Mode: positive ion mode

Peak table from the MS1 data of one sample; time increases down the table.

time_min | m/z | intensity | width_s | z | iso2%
2.86 | 125.035 | 6.4e4 | 20 | - | -
2.86 | 528.174 | 5.2e4 | 11 | - | -
2.86 | 258.080 | 4.5e4 | 15 | - | -
2.86 | 490.064 | 4.4e4 | 17 | - | -
2.89 | 415.064 | 3.5e5 | 38 | 1 | -
2.89 | 510.124 | 2.5e5 | 23 | 1 | -
2.89 | 169.097 | 1.4e5 | 32 | - | -
2.89 | 463.065 | 1.2e5 | 24 | - | -
2.89 | 207.069 | 1.1e5 | 29 | - | -
2.89 | 537.185 | 1.0e5 | 14 | - | -
2.89 | 199.144 | 9.3e4 | 41 | - | -
2.89 | 375.072 | 6.7e4 | 21 | - | -
2.89 | 753.165 | 6.5e4 | 12 | - | -
2.89 | 99.055 | 5.6e4 | 15 | - | -
2.89 | 485.048 | 5.6e4 | 18 | - | -
2.89 | 167.093 | 5.5e4 | 9 | - | -
2.89 | 142.086 | 5.2e4 | 49 | - | -
2.89 | 774.151 | 5.1e4 | 21 | - | -
2.89 | 426.104 | 5.1e4 | 17 | - | -
2.89 | 211.071 | 5.0e4 | 23 | - | -
2.89 | 166.086 | 4.4e4 | 14 | - | -
2.89 | 202.107 | 4.0e4 | 18 | - | -
2.91 | 271.092 | 4.2e5 | 85 | 1 | -
2.91 | 367.134 | 3.0e5 | 20 | 1 | -
2.91 | 446.095 | 2.4e5 | 21 | - | -
2.91 | 204.050 | 2.2e5 | 21 | - | -
2.91 | 304.299 | 2.1e5 | 67 | 1 | -
2.91 | 222.061 | 1.6e5 | 26 | - | -
2.91 | 542.152 | 1.4e5 | 21 | - | -
2.91 | 437.121 | 9.7e4 | 20 | - | -
2.91 | 145.030 | 8.4e4 | 23 | - | -
2.91 | 487.159 | 7.9e4 | 38 | - | -
2.91 | 514.157 | 6.6e4 | 14 | - | -
2.91 | 253.191 | 6.2e4 | 27 | - | -
2.91 | 431.039 | 5.7e4 | 17 | - | -
2.91 | 509.128 | 5.7e4 | 9 | - | -
2.91 | 141.102 | 5.3e4 | 21 | - | -
2.91 | 470.166 | 4.9e4 | 11 | - | -
2.91 | 313.175 | 4.5e4 | 15 | - | -
2.91 | 296.097 | 4.2e4 | 12 | - | -
